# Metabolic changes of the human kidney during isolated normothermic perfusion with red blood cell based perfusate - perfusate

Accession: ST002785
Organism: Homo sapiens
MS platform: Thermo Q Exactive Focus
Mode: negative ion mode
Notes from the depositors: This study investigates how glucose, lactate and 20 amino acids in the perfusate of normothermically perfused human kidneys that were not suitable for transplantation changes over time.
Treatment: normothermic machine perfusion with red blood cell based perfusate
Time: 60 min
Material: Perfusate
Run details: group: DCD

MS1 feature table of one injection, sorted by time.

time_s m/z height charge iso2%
488 281.099 4.9e4 - -
488 329.145 3.1e4 - -
488 121.031 3.0e5 - -
488 158.910 4.2e4 - -
489 376.164 1.1e5 - -
489 257.087 3.7e4 - -
490 71.014 2.4e5 - -
490 152.996 2.5e5 - -
490 125.900 4.1e4 - -
491 335.074 5.9e4 - -
491 220.048 2.2e5 - -
491 255.072 4.1e4 - -
491 117.049 3.5e4 - -
491 181.136 6.9e4 - -
491 72.993 3.9e4 - -
492 181.005 6.1e4 - -
492 267.091 3.6e4 - -
493 71.014 2.5e5 - -
493 171.041 9.0e4 - -
493 125.900 3.8e4 - -
493 118.927 3.7e4 - -
493 361.134 2.1e5 1 -
493 246.071 1.3e5 - -
493 160.061 9.9e4 - -
493 221.049 3.9e4 - -
494 75.009 1.9e5 - -
494 239.030 4.0e4 - -
494 242.096 2.4e5 - -
494 323.095 9.8e4 - -
494 125.900 4.1e4 - -
495 203.053 1.6e5 - -
495 119.070 3.3e4 - -
495 363.150 1.6e5 1 -
496 116.035 1.0e5 - -
496 278.092 6.0e4 - -
496 285.056 3.1e4 - -
496 329.128 3.1e4 - -
496 163.061 2.9e5 - -
496 299.007 9.3e4 - -
496 468.157 5.1e4 - -
496 259.118 4.3e4 - -
497 326.109 6.3e4 - -
497 181.007 6.5e4 - -
497 292.115 3.7e4 - -
497 399.127 3.4e4 - -
498 181.005 6.5e4 - -
498 229.119 1.7e5 - -
498 243.097 5.3e4 - -
498 130.039 4.2e4 - -
498 227.077 2.7e5 - -
498 328.124 2.1e5 - -
498 207.068 8.1e4 - -
498 185.993 3.7e4 - -
499 373.141 1.3e5 - -
499 315.142 4.6e4 - -
499 263.074 1.4e5 - -
499 210.038 1.2e5 - -
500 213.012 7.2e4 - -
500 309.101 1.1e5 - -
500 415.121 6.3e4 - -
500 138.860 5.3e4 - -
500 312.118 4.4e4 - -
500 279.060 3.3e4 - -
500 332.096 3.1e4 - -
501 227.960 1.6e5 - -
501 227.129 6.5e4 - -
502 71.014 1.6e5 - -
502 346.150 1.3e5 - -
502 375.058 5.7e4 - -
502 432.136 4.6e4 - -
503 280.997 2.5e5 - -
503 310.150 1.2e5 - -
503 125.900 4.3e4 - -
503 119.001 3.8e4 - -
503 209.064 3.2e4 - -
504 147.045 4.7e4 - -
504 215.129 5.7e4 - -
504 375.168 3.1e4 - -
505 312.166 1.1e5 1 -
505 127.076 9.0e4 - -
505 172.069 6.2e4 - -
505 125.900 4.1e4 - -
507 365.120 1.4e5 - -
507 141.067 1.3e5 - -
507 472.142 4.0e4 - -
508 284.982 5.4e4 - -
508 285.082 4.7e4 - -
508 267.059 4.4e4 - -
508 119.001 3.2e4 - -
508 125.900 3.2e4 - -
509 105.019 7.5e4 - -
509 104.007 4.2e4 - -
509 838.837 1.0e5 - -
510 125.900 4.2e4 - -
512 284.049 9.8e4 - -
513 125.900 3.5e4 - -
514 119.070 3.2e4 - -
514 152.996 3.9e4 - -
514 348.040 3.4e4 - -
515 279.089 2.9e5 - -
515 135.895 1.8e5 - -
515 125.900 3.8e4 - -
515 137.892 3.7e4 - -
515 137.035 8.4e4 - -
515 155.874 5.3e4 - -
515 180.956 4.1e4 - -
515 144.066 4.0e4 - -
515 119.001 3.4e4 - -
516 417.173 4.2e4 - -
516 490.176 2.0e5 1 -
516 132.091 4.2e4 - -
516 305.100 3.6e4 - -
517 173.045 5.6e4 - -
518 212.090 9.1e4 - -
518 346.992 4.0e4 - -
518 140.986 9.3e4 - -
518 162.893 3.2e4 - -
519 131.084 3.1e4 - -
520 125.900 3.8e4 - -
520 250.068 3.2e4 - -
521 171.077 4.7e4 - -
521 187.072 1.6e5 - -
521 226.075 5.8e4 - -
524 114.056 5.0e4 - -
524 270.034 5.8e4 - -
524 183.088 4.6e4 - -
526 125.900 3.6e4 - -
527 287.082 8.4e4 - -
531 119.070 3.2e4 - -
532 125.900 4.0e4 - -
532 204.086 2.0e5 - -
532 287.081 8.7e4 - -
532 299.070 3.2e4 - -
533 119.001 3.1e4 - -
533 144.045 3.6e4 - -
534 201.113 1.3e5 1 -
534 245.139 5.4e4 - -
534 411.108 3.1e4 - -
534 123.027 3.0e4 - -
534 534.166 5.2e4 - -
535 140.986 8.4e4 - -
536 306.130 3.6e4 - -
536 158.061 3.6e4 - -
536 129.038 9.1e4 - -
538 227.960 5.6e4 - -
538 310.114 1.2e5 1 -
538 308.098 1.0e5 1 -
538 213.012 3.5e4 - -
539 266.579 6.0e4 2 -
541 328.106 4.2e4 - -
541 176.983 7.4e4 - -
541 125.900 3.2e4 - -
543 214.021 4.0e4 - -
544 330.122 4.5e4 - -
546 98.967 6.4e4 - -
547 306.086 5.9e4 - -
547 339.093 1.3e5 1 -
547 140.986 9.2e4 - -
547 431.140 4.9e4 - -
548 434.115 5.2e4 - -
548 119.069 3.7e4 - -
549 154.965 1.3e5 - -
552 243.135 6.3e4 - -
554 399.114 7.1e4 - -
555 375.069 6.0e4 - -
557 402.088 1.7e5 - -
557 292.115 7.2e4 - -
557 328.124 3.3e4 - -
557 119.000 4.0e4 - -
558 141.067 4.0e4 - -
558 119.070 3.6e4 - -
561 140.986 9.1e4 - -
562 490.176 1.3e5 1 -
562 236.052 4.6e4 - -
563 248.054 5.2e4 - -
565 173.056 1.0e5 - -
565 270.034 4.5e4 - -
566 173.082 2.5e5 - -
567 199.097 5.3e4 - -
567 155.046 5.6e4 - -
567 202.048 4.6e4 - -
567 105.019 1.6e5 - -
568 262.069 1.0e5 - -
568 467.152 8.5e4 1 -
568 276.054 4.0e4 - -
569 265.044 8.9e4 1 -
570 131.037 5.3e4 - -
570 198.074 8.2e4 - -
571 218.103 3.6e4 - -
572 212.060 3.3e4 - -
572 140.986 9.8e4 - -
573 411.093 7.2e4 - -
573 206.010 4.2e4 - -
574 105.019 1.8e5 - -
575 310.009 3.5e4 - -
575 91.003 5.0e4 - -
576 229.119 2.4e5 - -
576 332.084 2.3e5 1 -
576 105.019 1.9e5 - -
577 119.070 4.2e4 - -
